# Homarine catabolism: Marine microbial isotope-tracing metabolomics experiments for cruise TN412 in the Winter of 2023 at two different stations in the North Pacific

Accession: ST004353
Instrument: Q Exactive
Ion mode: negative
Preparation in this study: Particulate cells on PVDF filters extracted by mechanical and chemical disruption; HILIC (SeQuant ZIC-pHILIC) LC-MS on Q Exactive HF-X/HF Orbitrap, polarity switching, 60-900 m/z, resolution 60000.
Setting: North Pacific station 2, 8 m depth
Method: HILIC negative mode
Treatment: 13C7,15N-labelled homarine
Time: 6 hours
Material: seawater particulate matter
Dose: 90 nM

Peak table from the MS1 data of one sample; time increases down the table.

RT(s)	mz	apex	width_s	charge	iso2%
1146	168.041	4.1e4	18	-	-
1147	158.925	4.6e5	11	-	-
1147	240.896	4.0e4	6	-	-
1147	61.027	7.9e4	25	-	-
1147	316.832	5.1e4	9	-	-
1147	135.038	4.1e4	12	-	-
1148	138.931	1.2e5	8	-	-
1148	300.854	9.4e4	13	-	-
1148	98.966	5.1e4	51	-	-
1148	282.856	4.9e4	13	-	-
1148	303.869	4.2e4	13	-	-
1150	146.035	1.6e5	36	-	-
1150	168.077	4.3e4	11	-	-
1150	243.100	4.2e4	9	-	-
1151	117.020	1.0e5	7	-	-
1151	107.037	9.9e4	38	-	-
1151	94.040	7.2e4	32	-	-
1151	241.084	5.8e4	16	-	-
1151	232.084	5.1e4	13	-	-
1152	61.002	8.6e4	7	-	-
1152	236.915	5.9e4	14	-	-
1152	61.036	5.8e4	29	-	-
1154	289.898	4.9e4	9	-	-
1156	88.003	4.4e4	4	-	-
1157	61.017	3.4e5	8	-	-
1157	117.019	5.9e4	9	-	-
1158	76.987	3.2e5	6	-	-
1158	211.912	5.0e4	8	-	-
1158	80.011	4.4e4	13	-	-
1158	123.030	4.4e4	12	-	-
1158	207.088	4.3e4	12	-	-
1158	219.088	4.1e4	52	-	-
1159	112.998	4.2e4	9	-	-
1160	174.974	4.5e4	22	-	-
1160	237.124	4.1e4	15	-	-
1161	141.965	4.1e4	35	-	-
1162	229.084	4.8e4	23	-	-
1162	174.940	4.5e4	9	-	-
1162	304.921	4.2e4	17	-	-
1164	61.003	7.2e4	9	-	-
1164	115.050	4.1e4	20	-	-
1165	256.947	4.9e4	59	-	-
1167	71.013	4.8e4	86	-	-
1168	173.104	1.1e5	23	-	-
1169	134.035	4.4e5	63	-	-
1170	236.915	6.1e4	8	-	-
1171	315.884	5.3e4	7	-	-
1171	117.091	4.5e4	22	-	-
1172	61.017	2.6e5	7	-	-
1172	61.027	6.0e4	12	-	-
1172	226.073	4.5e4	26	-	-
1173	117.020	1.1e5	17	-	-
1173	176.057	6.7e4	24	-	-
1173	148.062	5.6e4	17	-	-
1173	131.043	4.4e4	50	-	-
1173	123.038	4.2e4	13	-	-
1174	141.001	9.1e4	50	-	-
1174	123.030	4.1e4	19	-	-
1175	61.017	3.8e5	7	-	-
1175	120.019	1.4e5	17	-	-
1175	199.062	6.6e4	18	-	-
1175	185.046	6.3e4	17	-	-
1175	218.068	5.6e4	33	-	-
1175	207.088	5.4e4	11	-	-
1175	132.039	4.9e4	32	-	-
1175	178.073	4.5e4	29	-	-
1175	218.105	4.4e4	12	-	-
1176	110.043	1.1e5	10	-	-
1176	338.896	4.9e4	30	-	-
1176	116.034	4.3e4	21	-	-
1176	91.031	4.1e4	7	-	-
1176	164.065	4.8e4	16	-	-
1176	115.050	4.2e4	12	-	-
1177	73.016	9.6e4	17	-	-
1177	245.914	4.9e4	24	-	-
1177	171.138	4.1e4	22	-	-
1179	286.889	5.3e4	48	-	-
1179	244.904	4.3e4	10	-	-
1180	61.027	5.7e4	15	-	-
1181	248.922	4.4e4	22	-	-
1183	128.034	5.1e4	20	-	-
1185	93.033	3.3e5	45	-	-
1185	117.020	6.3e4	6	-	-
1186	274.910	4.1e4	13	-	-
1189	157.011	4.2e4	13	-	-
1190	346.878	5.9e4	6	-	-
1190	318.858	5.1e4	11	-	-
1190	91.031	4.9e4	19	-	-
1190	211.074	4.7e4	33	-	-
1190	174.974	4.3e4	33	-	-
1191	213.074	1.2e5	9	-	-
1191	61.004	5.4e4	9	-	-
1194	118.004	5.6e4	11	-	-
1194	181.073	4.3e4	7	-	-
1194	239.105	4.2e4	20	-	-
1195	110.035	4.8e5	78	-	-
1195	130.040	4.5e5	116	-	-
1195	150.066	4.1e5	76	1	-
1195	97.040	4.0e5	14	-	-
1195	93.008	3.9e5	37	-	-
1195	111.055	3.3e5	34	-	-
1195	117.020	1.2e5	15	-	-
1195	135.030	1.2e5	25	-	-
1195	174.078	8.2e4	21	-	-
1195	85.003	5.7e4	14	-	-
1195	109.003	5.4e4	17	-	-
1195	116.034	5.1e4	15	-	-
1195	96.019	4.9e4	7	-	-
1195	188.094	4.8e4	30	-	-
1195	88.003	4.7e4	10	-	-
1195	174.042	4.7e4	10	-	-
1196	220.084	4.4e4	36	-	-
1197	61.002	1.8e5	5	-	-
1197	172.976	1.3e5	51	-	-
1197	61.027	7.2e4	54	-	-
1197	167.057	5.0e4	43	-	-
1197	245.914	4.6e4	18	-	-
1198	174.940	4.5e4	48	-	-
1198	338.896	4.1e4	47	-	-
1200	230.105	5.5e4	63	-	-
1201	80.964	3.5e5	116	-	-
1201	123.030	4.2e4	18	-	-
1202	189.041	4.9e4	20	-	-
1202	218.068	4.2e4	13	-	-
1204	61.017	2.8e5	11	-	-
1204	295.888	4.4e4	4	-	-
1205	203.929	5.2e4	23	-	-
1205	244.904	5.2e4	23	-	-
1206	168.077	4.5e4	14	-	-
1206	149.962	4.4e4	22	-	-
1206	83.032	4.3e4	8	-	-
1206	229.084	4.1e4	29	-	-
1208	137.054	6.2e4	64	-	-
1208	170.047	5.7e4	11	-	-
1208	182.057	5.4e4	56	-	-
1208	135.038	5.3e4	34	-	-
1208	241.085	5.0e4	41	-	-
1208	108.032	4.3e4	9	-	-
1209	256.911	7.1e4	33	-	-
1209	171.138	4.3e4	15	-	-
1210	92.013	5.0e4	7	-	-
1210	239.105	4.6e4	8	-	-
1210	137.071	4.1e4	19	-	-
1211	85.003	5.5e4	11	-	-
1211	211.074	4.5e4	24	-	-
1211	157.011	4.1e4	14	-	-
1212	168.041	5.5e4	8	-	-
1212	346.877	5.0e4	24	-	-
1212	153.066	4.1e4	13	-	-
1213	226.073	4.5e4	44	-	-
1214	314.881	4.8e4	53	-	-
1216	116.034	4.7e4	15	-	-
1216	98.966	4.4e4	24	-	-
1217	61.017	3.9e5	8	-	-
1217	137.035	2.1e5	94	-	-
1217	190.062	5.2e4	55	-	-
1217	241.084	5.0e4	32	-	-
1217	151.039	4.5e4	9	-	-
1217	211.912	4.2e4	6	-	-
1218	243.100	6.2e4	33	-	-
1220	61.001	2.3e5	4	-	-
1221	244.904	5.0e4	15	-	-
1223	265.910	6.6e4	50	-	-
1223	222.930	5.6e4	42	-	-
1223	211.917	4.1e4	18	-	-
1223	211.911	4.0e4	7	-	-
1224	286.889	6.6e4	7	-	-
1224	259.095	4.1e4	8	-	-
1225	232.084	6.0e4	24	-	-
1225	150.959	5.2e4	63	-	-
1226	214.081	1.3e5	73	-	-
1226	222.915	1.0e5	103	-	-
1226	61.036	6.2e4	29	-	-
1226	192.077	5.1e4	22	-	-
1227	76.987	4.3e5	8	-	-
1228	213.074	1.3e5	15	-	-
1228	253.903	6.8e4	46	-	-
1229	245.914	5.4e4	14	-	-
1229	149.962	5.1e4	22	-	-
1229	212.017	4.3e4	143	-	-
1229	194.905	4.3e4	7	-	-
1229	188.939	4.2e4	7	-	-
1230	61.017	2.4e5	7	-	-
1231	188.094	4.5e4	27	-	-
1232	185.083	9.5e4	17	-	-
1232	160.070	4.2e4	33	-	-
1232	186.067	4.2e4	22	-	-
1233	99.055	5.5e4	82	-	-
1233	170.047	4.3e4	23	-	-
1233	164.939	4.2e4	36	-	-
1233	157.011	4.1e4	6	-	-
1233	146.046	4.1e4	50	-	-
1234	177.041	7.5e4	14	-	-
1234	167.057	6.5e4	16	-	-
1234	109.003	5.5e4	14	-	-
1234	149.082	4.6e4	13	-	-
1234	94.004	1.3e5	18	-	-
1235	238.892	4.3e4	9	-	-
1236	219.088	6.0e4	35	-	-
1236	155.045	5.8e4	36	-	-
